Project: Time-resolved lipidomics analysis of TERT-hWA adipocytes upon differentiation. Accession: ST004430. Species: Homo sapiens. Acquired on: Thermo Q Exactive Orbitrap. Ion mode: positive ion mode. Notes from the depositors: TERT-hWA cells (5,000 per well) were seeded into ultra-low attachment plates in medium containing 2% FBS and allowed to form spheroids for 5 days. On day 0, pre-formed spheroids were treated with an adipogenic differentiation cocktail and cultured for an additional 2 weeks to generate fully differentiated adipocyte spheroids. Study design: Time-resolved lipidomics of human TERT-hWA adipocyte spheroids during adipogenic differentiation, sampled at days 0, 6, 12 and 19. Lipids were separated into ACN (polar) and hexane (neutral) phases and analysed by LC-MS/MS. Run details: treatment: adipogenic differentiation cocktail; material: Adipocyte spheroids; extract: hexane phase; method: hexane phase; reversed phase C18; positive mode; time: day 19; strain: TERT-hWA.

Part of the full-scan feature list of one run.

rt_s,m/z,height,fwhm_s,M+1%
164,304.1758,1.6e4,41,-
164,322.8116,1.6e4,27,-
167,658.5107,6.6e4,253,43
167,472.3641,5.9e4,19,-
167,350.2543,1.5e4,46,-
170,442.3170,6.7e4,13,-
170,428.3377,4.8e4,21,-
170,340.2846,2.4e4,38,-
170,470.3498,2.2e4,19,-
170,456.3685,1.6e4,11,-
172,436.3640,6.1e4,13,-
172,521.3277,1.6e4,24,-
172,380.1988,1.3e4,32,-
175,648.4691,7.7e4,13,-
175,398.2905,7.7e4,13,-
175,412.3425,6.7e4,11,-
175,384.3112,5.4e4,16,-
175,394.3172,4.6e4,16,-
175,615.4875,3.9e4,240,-
175,310.8511,2.1e4,129,-
178,510.4008,6.3e4,13,-
178,426.3226,3.3e4,16,-
178,432.2813,2.0e4,43,-
178,323.0557,1.8e4,59,-
178,565.3539,1.6e4,27,-
180,392.3374,1.0e5,13,-
180,544.3854,6.3e4,11,-
180,356.3888,5.0e4,679,-
180,259.2056,4.5e4,341,-
180,350.2908,2.1e4,13,-
180,298.2379,1.9e4,30,-
180,368.2651,1.5e4,27,-
183,604.4427,1.6e5,11,39
183,386.2907,1.0e5,13,-
183,323.2218,1.0e5,11,-
183,299.3504,2.2e4,123,-
183,462.1472,2.1e4,111,-
183,378.8386,1.9e4,78,-
186,466.3746,8.3e4,11,-
186,407.3361,3.0e4,11,-
186,366.2641,2.0e4,48,-
186,257.0999,1.8e4,24,-
186,371.3164,1.6e4,30,-
186,703.5403,1.5e4,22,-
188,500.3590,6.9e4,13,-
188,283.2260,1.6e4,27,-
188,267.1594,1.6e4,48,-
191,463.1313,2.0e5,22,40
191,334.3316,1.4e5,218,-
191,363.3107,1.3e5,14,-
191,288.9221,1.2e5,373,-
191,320.2798,1.2e5,13,-
191,348.3111,9.7e4,13,-
191,530.3694,6.1e4,11,-
191,303.2533,4.4e4,13,-
191,485.1132,4.3e4,19,-
191,445.1206,3.9e4,19,-
191,297.0827,3.1e4,19,-
191,371.1017,2.7e4,35,-
191,436.7978,1.9e4,27,-
194,540.4128,3.0e4,13,-
194,418.8095,1.8e4,40,-
194,432.8381,1.7e4,56,-
194,344.2799,1.6e4,40,-
194,271.1697,1.5e4,40,-
197,456.3325,1.1e5,11,-
197,422.3483,8.4e4,13,-
197,341.2666,3.6e4,13,-
197,340.2122,1.9e4,70,-
197,290.2773,1.5e4,16,-
199,356.3162,2.4e4,24,-
199,251.0004,1.6e4,27,-
202,408.2302,2.0e5,250,-
202,450.3217,5.9e4,167,-
202,346.8804,4.5e4,323,-
202,422.2903,3.7e4,259,-
202,390.7992,2.3e4,102,-
202,458.7868,1.6e4,29,-
202,406.8360,1.3e4,19,-
204,412.3063,8.6e4,13,-
204,452.3375,6.6e4,188,-
204,401.4106,1.9e4,75,-
204,302.2693,1.7e4,35,-
207,378.3217,9.4e4,13,-
207,500.3951,7.0e4,11,-
207,420.3325,5.0e4,13,-
207,466.4108,3.6e4,156,-
207,350.2176,1.9e4,70,-
207,348.8776,1.6e4,27,-
207,440.3861,1.5e4,21,-
207,373.3423,1.4e4,24,-
210,271.2270,2.1e4,172,-
210,286.8341,1.7e4,27,-
210,338.2178,1.6e4,16,-
212,380.1988,1.8e4,59,-
215,337.2351,1.9e5,11,-
215,346.2955,2.4e4,30,-
215,293.1734,1.6e4,21,-
218,456.2303,8.4e4,188,-
218,456.3689,8.0e4,13,-
218,368.2798,6.2e4,19,-
218,380.2799,4.4e4,118,-
218,396.3113,4.3e4,16,-
218,335.2216,3.2e4,159,-
218,453.3414,2.1e4,97,-
218,451.3256,1.9e4,59,-
218,375.8445,1.8e4,22,-
218,409.3144,1.5e4,24,-
220,287.2005,1.5e4,13,-
223,422.3845,8.0e4,145,-
226,476.3173,1.2e5,11,-
226,716.5527,4.6e4,24,-
226,324.2017,1.7e4,48,-
229,362.8532,4.9e4,296,-
229,418.8099,2.4e4,56,-
229,562.8185,1.8e4,35,-
231,672.5266,8.2e4,16,-
231,654.3327,4.3e4,120,-
231,457.2338,2.4e4,140,-
231,307.3039,2.4e4,83,-
231,352.2484,1.6e4,24,-
234,384.3112,2.2e5,13,26
234,418.3170,2.1e5,8,-
234,304.8945,1.1e5,339,-
234,412.3427,1.0e5,13,-
234,372.8821,7.0e4,363,-
234,682.3639,5.6e4,129,41
234,303.2319,2.8e4,161,-
234,261.2216,2.7e4,164,-
234,488.7989,2.5e4,167,-
234,566.8151,2.5e4,88,-
234,472.8271,2.3e4,153,-
234,344.3162,2.3e4,215,-
234,257.0998,2.1e4,16,-
234,576.8448,2.0e4,56,-
234,362.2170,2.0e4,19,-
234,300.1809,1.9e4,43,-
234,290.2330,1.8e4,22,-
234,364.1757,1.7e4,24,-
234,322.8115,1.7e4,14,-
237,378.3581,1.4e5,180,24
237,628.5003,1.3e5,16,43
237,446.3479,8.1e4,11,-
237,333.3000,6.7e4,271,-
237,409.2339,6.6e4,127,-
237,377.3265,4.1e4,183,-
237,460.7836,2.8e4,156,-
237,256.8508,2.8e4,32,-
237,296.8628,2.7e4,185,-
237,274.1649,2.3e4,83,-
237,329.3611,2.3e4,46,-
237,348.2383,2.2e4,24,-
237,293.1733,2.0e4,19,-
239,351.3303,6.4e4,148,-
239,259.1233,2.4e4,212,-
239,272.1495,2.4e4,107,-
239,275.2373,2.4e4,128,-
239,374.8395,2.2e4,27,-
239,301.2934,2.0e4,30,-
239,251.0005,2.0e4,27,-
242,584.4740,1.8e5,24,34
242,369.3844,3.1e4,11,-
242,253.2161,2.1e4,193,-
242,311.2948,1.9e4,78,-
242,320.2071,1.8e4,46,-
242,317.8857,1.8e4,30,-
242,298.2379,1.6e4,35,-
245,356.9097,6.1e4,438,-
245,335.3351,3.4e4,121,-
248,422.3480,3.1e4,35,-
248,283.8401,1.8e4,30,-
248,700.5579,1.7e4,24,-
248,432.8381,1.7e4,14,-
250,389.2091,6.2e4,16,-
250,430.8410,4.8e4,288,-
250,356.3525,4.3e4,248,-
250,256.8210,2.4e4,16,-
250,340.2122,1.6e4,16,-
253,406.7846,2.9e4,274,-
253,401.4104,2.4e4,32,-
253,283.1906,1.8e4,13,-
256,371.1016,9.2e4,16,-
256,537.1498,4.2e4,13,-
256,601.4401,3.6e4,61,-
256,623.4533,3.1e4,40,-
258,358.3318,6.2e4,142,-
258,378.3346,2.3e4,24,-
258,408.7810,2.2e4,32,-
258,372.3474,1.9e4,72,-
258,329.3610,1.9e4,21,-
261,414.8681,4.5e4,403,-
261,330.3004,4.3e4,188,-
261,285.3348,2.8e4,164,-
261,335.2557,2.0e4,35,-
264,557.4140,4.9e4,83,-
264,579.4271,4.7e4,64,-
264,457.2776,1.9e4,62,-
264,310.9130,1.8e4,27,-
266,436.3998,1.1e5,43,28
266,282.2793,9.6e4,13,-
266,308.2946,6.4e4,11,-
266,535.4011,6.3e4,78,63
266,391.3416,6.1e4,27,-
266,348.8253,4.9e4,414,-
266,601.9420,2.4e4,46,-
269,459.2662,2.1e5,8,-
269,513.3880,6.6e4,61,49
269,328.2848,2.6e4,301,-
272,322.8112,2.2e4,27,-
274,392.3737,1.5e5,24,24
274,347.3157,9.8e4,13,-
274,491.3743,6.7e4,83,51
274,498.2774,4.4e4,121,-
274,557.9157,3.6e4,48,-
274,409.3142,2.9e4,80,-
274,356.3162,2.4e4,21,-
274,278.2693,2.2e4,169,-
274,283.2259,2.1e4,48,-
277,393.2898,1.4e5,27,21
277,385.2351,5.1e4,100,-
277,480.3895,3.3e4,40,-
277,470.2460,2.4e4,59,-
277,674.7748,2.1e4,27,-
277,293.1733,1.9e4,19,-
277,560.8723,1.9e4,32,-
279,469.3614,5.6e4,35,49
279,269.1749,2.1e4,53,-
282,408.3110,1.1e5,108,-
282,810.5500,2.4e4,21,-
282,766.5243,2.3e4,37,-
282,316.2847,2.2e4,32,-
282,576.8446,2.2e4,24,-
282,629.3701,2.2e4,199,-
282,876.6622,2.0e4,56,-
282,285.2425,1.9e4,19,-
285,348.3473,1.5e5,19,24
285,303.2895,1.3e5,16,-
285,290.8667,1.0e5,521,-
285,363.2528,8.6e4,97,-
285,325.2712,4.7e4,19,-
285,447.3482,4.6e4,89,-
285,350.2175,1.7e4,37,-
287,508.8574,3.7e4,327,-
287,832.6357,3.2e4,46,-
287,458.7865,2.4e4,75,-
287,282.1915,2.4e4,96,-
287,672.7777,2.0e4,45,-
290,472.3787,5.5e4,73,-
290,357.2827,2.6e4,29,-
290,324.8084,2.6e4,220,-
290,552.7880,2.6e4,67,-
290,261.2427,2.5e4,196,-
293,421.2927,6.5e4,11,-
293,326.3054,2.9e4,121,-
293,253.2162,2.6e4,24,-
295,934.5665,2.6e4,14,-
295,257.0997,2.3e4,11,-
295,274.1649,2.2e4,45,-
295,280.2485,2.0e4,61,-
298,927.5020,5.9e4,46,-
298,519.3714,5.2e4,11,-
298,272.1492,4.4e4,24,-
298,744.5832,3.5e4,51,-
298,955.4970,3.3e4,35,-
298,259.1232,2.4e4,35,-
298,384.2077,2.0e4,72,-
301,406.3295,1.4e5,89,27
301,429.4056,1.3e5,132,32
301,356.2795,9.6e4,132,-
301,703.5082,3.7e4,67,-
301,788.6098,3.2e4,70,-
301,391.3415,2.5e4,19,-
301,328.2484,2.5e4,86,-
301,261.1485,2.4e4,32,-
301,572.8452,2.3e4,24,-
303,700.5568,4.9e4,35,-
303,375.0666,2.9e4,164,-
303,462.1469,2.8e4,46,-
303,299.2583,2.4e4,207,-
303,310.9130,2.3e4,14,-
303,290.2325,2.2e4,27,-
303,267.1586,2.1e4,67,-
306,384.3475,1.2e5,124,28
306,681.4950,4.4e4,59,-
306,656.5312,4.2e4,27,-
306,928.5052,3.6e4,38,-
306,911.5275,3.1e4,40,-
306,906.5721,3.0e4,40,-
306,363.9300,2.7e4,33,-
309,362.3629,6.2e4,62,-
309,422.3037,2.6e4,59,-
309,261.2214,2.5e4,27,-
309,339.2875,2.5e4,27,-
312,317.3050,8.9e4,60,-
312,659.4817,4.9e4,67,88
312,572.4326,4.7e4,11,-
312,505.3898,3.3e4,49,-
314,612.5048,4.5e4,19,-
314,444.3232,4.4e4,65,-
314,377.2688,3.7e4,86,-
314,357.3000,3.2e4,38,-
314,266.8497,2.5e4,72,-
314,283.1503,2.3e4,33,-
314,264.8527,2.3e4,91,-
317,637.4686,7.1e4,24,55
317,568.4784,4.7e4,30,-
317,406.3521,4.6e4,121,-
317,340.3938,3.7e4,86,-
317,338.2538,2.6e4,16,-
317,352.2483,2.2e4,25,-
320,593.4423,8.6e4,51,59
320,615.4557,6.7e4,46,72
320,314.3055,2.7e4,255,-
320,265.1800,2.7e4,91,-
320,335.3349,2.6e4,24,-
320,278.2691,2.1e4,22,-
323,634.4470,1.7e5,11,-
323,310.3104,1.5e5,11,-
323,571.4294,6.9e4,62,78
323,418.8098,3.1e4,54,-
323,329.3525,2.9e4,25,-
323,672.7779,2.7e4,11,-
323,641.8374,2.7e4,57,-
323,432.2805,2.5e4,46,-
323,362.2172,2.4e4,35,-
323,585.4767,2.2e4,30,-
325,328.3209,8.8e4,46,-
325,524.4522,4.9e4,25,-
325,528.7708,3.1e4,27,-
325,288.2533,2.9e4,38,-
328,549.4165,1.1e5,35,33
328,798.5937,2.9e4,14,-
328,373.0697,2.8e4,215,-
328,267.1583,2.8e4,19,-
331,334.8371,4.6e4,470,-
331,592.4031,3.9e4,52,-
331,436.3827,3.4e4,33,-
331,294.2640,3.3e4,16,-
331,460.7832,3.2e4,145,-
331,253.2162,2.8e4,38,-
331,283.1750,2.6e4,30,-
334,493.4086,1.1e5,41,-
334,480.4259,6.7e4,19,-
334,871.5608,6.1e4,38,66
334,478.3529,5.7e4,57,-
334,507.3691,4.7e4,60,-
334,307.8570,4.2e4,226,-
334,261.1486,3.9e4,14,-
334,298.3105,3.7e4,90,-
334,502.4105,3.5e4,30,-
334,505.8914,3.0e4,33,-
334,258.1701,3.0e4,43,-
336,450.3579,1.6e5,87,30
336,436.3110,9.8e4,57,-
336,436.3176,6.9e4,57,-
336,436.3666,6.2e4,33,-
336,527.4035,5.8e4,44,67
336,413.2378,5.6e4,49,-
336,819.5169,4.0e4,11,-
336,362.3264,4.0e4,92,-
336,391.2505,3.8e4,41,-
336,323.1899,3.0e4,185,-
336,285.3345,2.9e4,25,-
336,379.2820,2.9e4,70,-
336,674.7745,2.6e4,44,-
339,461.3637,3.9e4,38,-
339,824.5642,2.7e4,22,-
342,420.3685,9.3e4,73,-
342,424.8973,5.6e4,295,-
342,492.8846,3.7e4,384,-
342,350.8221,3.3e4,381,-
342,360.8507,3.1e4,409,-
342,311.2945,2.7e4,49,-
344,458.4204,2.0e5,11,-
344,430.3894,1.7e5,14,-
344,851.5920,1.2e5,8,-
344,440.8696,5.8e4,341,-
344,536.1659,4.6e4,135,-
344,282.2280,4.1e4,487,-
344,562.8183,4.1e4,355,-
344,299.2581,3.7e4,49,-
344,328.2483,2.8e4,16,-
347,478.3359,1.5e5,54,-
347,425.3054,9.5e4,11,-
347,470.3634,8.9e4,11,-
347,449.3238,6.0e4,16,-
347,427.2820,4.2e4,52,-
347,498.8281,3.9e4,298,-
347,287.1545,3.7e4,349,-
347,483.3772,3.5e4,30,-
347,286.2742,3.3e4,258,-
347,557.4135,2.9e4,22,-
347,352.2481,2.7e4,16,-
347,418.8099,2.7e4,54,-
350,567.3213,1.3e5,60,49
350,405.3002,7.1e4,41,-
350,1110.6840,5.1e4,11,-
350,480.1758,4.2e4,52,-
350,576.8440,2.9e4,27,-
352,468.8154,7.3e4,832,-
